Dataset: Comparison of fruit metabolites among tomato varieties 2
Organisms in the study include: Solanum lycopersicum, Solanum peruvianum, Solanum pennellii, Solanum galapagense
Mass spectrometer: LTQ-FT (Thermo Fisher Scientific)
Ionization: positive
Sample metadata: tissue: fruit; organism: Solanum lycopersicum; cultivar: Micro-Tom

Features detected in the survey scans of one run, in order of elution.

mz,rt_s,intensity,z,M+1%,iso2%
382.030,3034,1.4e4,-,-,-
697.485,3034,9.7e3,-,-,-
1254.543,3036,8.5e3,-,-,-
766.529,3036,8.4e3,-,-,-
810.378,3036,7.7e3,-,-,-
311.995,3038,8.3e3,-,-,-
760.559,3038,4.8e3,-,-,-
810.452,3040,6.6e3,-,-,-
378.039,3042,4.6e4,-,-,-
249.206,3042,1.3e4,-,-,-
1070.861,3042,1.0e4,-,-,-
309.998,3044,2.5e4,-,-,-
810.900,3044,2.0e4,-,-,-
540.604,3044,1.4e4,-,-,-
394.354,3044,8.5e3,-,-,-
759.592,3044,7.4e3,-,-,-
1125.644,3044,6.8e3,-,-,-
541.618,3047,1.3e4,-,-,-
610.296,3047,1.2e4,-,-,-
469.347,3047,8.5e3,-,-,-
1118.687,3047,8.4e3,-,-,-
810.939,3047,6.8e3,-,-,-
782.558,3047,5.7e3,-,-,-
553.264,3049,1.2e4,-,-,-
1139.619,3049,1.0e4,-,-,-
714.493,3049,9.2e3,-,-,-
1101.736,3049,6.5e3,-,-,-
235.154,3051,4.4e3,-,-,-
541.283,3053,2.6e4,-,-,-
609.312,3053,9.7e3,-,-,-
714.524,3053,6.7e3,-,-,-
810.399,3055,2.3e4,-,-,-
695.468,3055,1.2e4,-,-,-
381.031,3055,5.7e3,-,-,-
742.543,3056,2.1e4,-,-,-
810.380,3056,6.7e3,-,-,-
714.493,3062,1.2e4,1,64,-
786.606,3062,7.8e3,-,-,-
352.322,3064,1.5e4,-,-,-
610.260,3064,8.4e3,-,-,-
1139.697,3064,4.6e3,-,-,-
715.513,3065,5.0e4,-,-,-
308.001,3065,2.8e4,-,-,-
1103.709,3065,1.4e4,-,-,-
470.358,3065,1.2e4,-,-,-
540.939,3065,9.8e3,-,-,-
608.380,3065,6.4e3,-,-,-
249.206,3067,9.8e3,-,-,-
807.529,3069,1.2e4,-,-,-
824.559,3069,1.1e4,-,-,-
818.917,3069,9.4e3,-,-,-
608.394,3071,2.8e4,1,36,-
309.998,3071,2.1e4,-,-,-
382.030,3071,1.6e4,-,-,-
759.558,3071,1.1e4,-,-,-
810.383,3071,9.6e3,-,-,-
541.275,3071,6.6e3,-,-,-
379.044,3071,6.5e3,-,-,-
716.551,3076,6.8e3,-,-,-
717.574,3078,2.1e4,-,-,-
266.233,3078,1.4e4,-,-,-
732.557,3078,1.0e4,-,-,-
716.514,3078,8.7e3,-,-,-
1120.735,3078,7.4e3,-,-,-
380.041,3078,6.9e3,-,-,-
1123.722,3078,6.5e3,-,-,-
470.359,3080,8.8e3,-,-,-
781.578,3080,7.2e3,-,-,-
717.531,3080,6.8e3,-,-,-
381.036,3082,2.8e4,-,-,-
308.001,3084,2.4e4,-,-,-
415.199,3085,9.4e3,-,-,-
1140.621,3085,7.1e3,-,-,-
714.493,3087,1.6e4,-,-,-
1147.094,3087,9.9e3,-,-,-
758.555,3089,2.3e4,-,-,-
540.604,3089,1.2e4,-,-,-
759.545,3089,7.1e3,-,-,-
381.032,3089,3.7e3,-,-,-
758.589,3091,1.3e4,-,-,-
469.348,3091,7.4e3,-,-,-
376.050,3092,6.1e3,-,-,-
716.571,3094,5.1e4,-,-,-
541.619,3094,7.6e3,-,-,-
756.541,3096,4.9e3,-,-,-
781.541,3098,1.2e4,-,-,-
309.998,3100,2.2e4,-,-,-
380.042,3100,6.4e3,-,-,-
1101.662,3101,8.2e3,-,-,-
545.945,3103,7.1e3,-,-,-
718.470,3103,5.8e3,-,-,-
810.383,3105,9.4e3,-,-,-
717.530,3105,6.6e3,-,-,-
540.957,3105,6.5e3,-,-,-
378.039,3107,4.5e4,-,-,-
376.023,3107,7.8e3,-,-,-
1159.755,3109,9.6e3,-,-,-
616.504,3110,1.6e4,-,-,-
940.611,3110,1.2e4,-,-,-
818.414,3110,9.7e3,-,-,-
